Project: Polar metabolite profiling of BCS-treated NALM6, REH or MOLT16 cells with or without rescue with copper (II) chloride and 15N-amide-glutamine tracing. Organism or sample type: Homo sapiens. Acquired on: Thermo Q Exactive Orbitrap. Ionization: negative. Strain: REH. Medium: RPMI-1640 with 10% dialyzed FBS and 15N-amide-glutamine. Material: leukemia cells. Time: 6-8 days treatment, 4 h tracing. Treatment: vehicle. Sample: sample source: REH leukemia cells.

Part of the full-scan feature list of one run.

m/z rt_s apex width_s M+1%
433.044 472 2.3e5 3 -
168.014 472 2.3e5 30 -
347.044 472 2.1e5 4 -
131.017 472 2.1e5 4 -
286.057 472 2.1e5 3 -
294.084 472 2.0e5 6 -
398.957 472 1.9e5 4 -
231.052 472 1.9e5 3 -
418.044 472 1.9e5 3 -
229.036 472 1.9e5 6 -
132.032 472 1.9e5 7 -
549.988 472 1.9e5 3 -
263.041 472 1.8e5 3 -
360.039 472 1.8e5 3 -
503.085 472 1.7e5 4 -
421.056 472 1.7e5 3 27
230.068 472 1.7e5 6 -
404.046 472 1.7e5 9 -
418.068 472 1.7e5 4 -
317.033 472 1.6e5 3 -
275.022 472 1.6e5 3 -
152.990 473 1.8e6 16 -
169.993 473 1.7e6 16 -
131.020 473 9.5e5 6 -
110.993 473 4.1e5 15 -
151.998 473 2.7e5 6 -
189.053 473 2.7e5 27 -
586.994 475 2.0e6 3 25
229.987 475 1.8e6 3 -
276.988 475 1.4e6 4 10
792.937 475 1.0e6 7 -
426.938 475 8.9e5 3 21
260.994 475 8.2e5 3 12
122.993 475 6.0e5 7 -
408.060 475 5.9e5 6 -
275.980 475 5.2e5 4 -
273.977 475 4.4e5 3 -
625.950 475 4.1e5 3 31
303.975 475 3.9e5 3 -
234.063 475 3.3e5 6 -
245.972 475 3.2e5 3 -
262.058 475 3.1e5 8 -
416.948 475 2.9e5 6 -
261.982 475 2.8e5 4 -
427.055 475 2.8e5 6 -
407.064 475 2.6e5 3 -
602.004 475 2.3e5 3 -
232.975 475 1.6e5 4 -
586.994 481 1.6e6 4 19
229.987 481 1.2e6 4 -
426.938 481 1.2e6 4 -
364.992 481 1.0e6 9 -
276.988 481 8.9e5 4 -
260.994 481 8.1e5 4 -
382.064 481 6.7e5 6 -
381.079 481 5.5e5 7 19
625.951 481 5.2e5 4 -
303.975 481 5.0e5 4 -
346.079 481 4.8e5 9 20
275.980 481 4.5e5 4 -
275.014 481 4.1e5 4 -
320.063 481 3.5e5 10 -
410.961 481 3.5e5 4 -
277.944 481 3.3e5 4 -
245.972 481 3.0e5 4 -
416.948 481 3.0e5 6 -
261.982 481 2.3e5 6 -
584.978 481 1.9e5 4 -
231.990 481 1.7e5 12 -
426.071 481 1.7e5 4 -
366.971 481 1.7e5 9 -
616.087 481 1.6e5 12 -
293.177 481 1.6e5 9 -
302.052 481 1.6e5 6 -
383.047 481 2.7e6 4 9
87.009 481 2.7e6 6 -
101.025 481 2.7e6 6 -
362.042 481 2.7e6 3 -
362.055 481 2.4e6 3 14
378.049 481 2.3e6 3 13
209.031 481 2.2e6 6 7
99.009 481 1.9e6 6 -
115.005 481 1.9e6 6 -
111.011 481 1.8e6 6 -
218.032 481 1.8e6 6 -
355.053 481 1.7e6 4 13
119.037 481 1.5e6 6 -
80.965 481 1.4e6 7 -
89.025 481 1.3e6 6 -
162.042 481 1.2e6 7 -
85.030 481 1.2e6 6 -
117.021 481 1.1e6 6 -
128.001 481 1.0e6 6 -
145.016 481 1.0e6 7 -
75.009 481 1.0e6 7 -
161.011 481 9.4e5 6 -
276.041 481 9.4e5 3 13
477.070 481 9.3e5 3 -
401.058 481 9.2e5 4 11
433.080 481 8.1e5 9 -
118.016 481 7.4e5 6 -
229.977 481 7.3e5 5 -
350.976 481 7.2e5 6 19
106.997 481 7.2e5 4 -
249.043 481 7.0e5 3 -
375.038 481 6.9e5 3 -
86.025 481 6.9e5 6 -
201.042 481 6.8e5 16 -
377.053 481 6.7e5 3 -
189.005 481 6.2e5 6 -
172.027 481 5.6e5 6 -
305.052 481 5.5e5 4 -
88.988 481 5.5e5 6 -
83.014 481 5.4e5 6 -
112.990 481 5.2e5 6 -
76.970 481 5.0e5 4 -
72.993 481 4.9e5 4 -
398.058 481 4.9e5 6 -
405.048 481 4.6e5 3 -
361.058 481 4.6e5 7 -
165.030 481 4.4e5 4 -
287.052 481 4.3e5 7 -
159.031 481 4.0e5 6 -
95.981 481 4.0e5 4 -
98.025 481 3.9e5 6 -
74.025 481 3.9e5 9 -
116.985 481 3.7e5 4 -
422.004 481 3.6e5 4 -
100.041 481 3.5e5 6 -
336.075 481 3.3e5 3 -
341.975 481 3.3e5 3 -
334.059 481 3.2e5 4 -
96.960 481 3.2e5 6 -
102.020 481 3.1e5 6 -
319.048 481 3.0e5 3 -
177.042 481 2.9e5 9 -
160.027 481 2.8e5 6 -
185.988 481 2.6e5 9 -
347.044 481 2.5e5 3 -
333.028 481 2.5e5 3 -
350.054 481 2.5e5 4 -
345.028 481 2.4e5 3 -
353.037 481 2.4e5 3 -
217.017 481 2.4e5 6 -
221.031 481 2.4e5 3 -
96.978 481 2.3e5 4 -
279.053 481 2.3e5 4 -
247.027 481 2.3e5 3 -
84.009 481 2.2e5 6 -
270.008 481 2.1e5 6 -
335.062 481 2.1e5 3 -
410.047 481 2.1e5 3 -
332.044 481 2.0e5 3 -
476.073 481 2.0e5 7 -
376.033 481 2.0e5 6 -
403.033 481 1.9e5 6 -
207.016 481 1.9e5 4 -
328.068 481 1.8e5 6 -
204.052 481 1.8e5 7 -
325.999 481 1.7e5 9 -
364.070 481 1.7e5 6 -
361.023 481 1.7e5 6 -
288.976 481 1.7e5 4 -
449.075 481 1.6e5 6 -
226.998 481 1.6e5 6 -
373.947 481 1.6e5 4 -
113.001 481 1.6e5 4 -
91.022 481 1.6e5 9 -
333.064 481 1.6e5 4 -
298.003 481 1.6e5 6 -
372.971 481 1.5e5 4 -
229.987 484 5.7e5 3 -
426.955 484 2.4e5 9 -
275.980 484 2.2e5 3 -
303.975 484 1.8e5 3 -
291.054 484 1.2e6 4 8
306.052 484 1.0e6 4 -
380.053 484 8.0e5 7 -
380.065 484 7.7e5 7 10
353.054 484 4.1e5 4 -
382.052 484 3.6e5 7 -
233.048 484 3.5e5 4 -
290.057 484 3.5e5 4 -
106.042 484 3.4e5 4 -
393.050 484 3.1e5 7 -
229.960 484 3.0e5 10 -
365.054 484 2.9e5 9 -
379.033 484 2.7e5 7 -
365.043 484 2.6e5 4 -
123.058 484 2.6e5 4 -
432.084 484 2.6e5 7 -
245.972 484 2.3e5 3 -
263.059 484 2.3e5 4 -
402.992 484 2.1e5 4 23
351.039 484 2.0e5 7 -
327.048 484 2.0e5 7 -
379.069 484 1.9e5 9 -
111.022 484 1.9e5 9 -
495.081 484 1.8e5 7 -
397.008 484 1.7e5 4 -
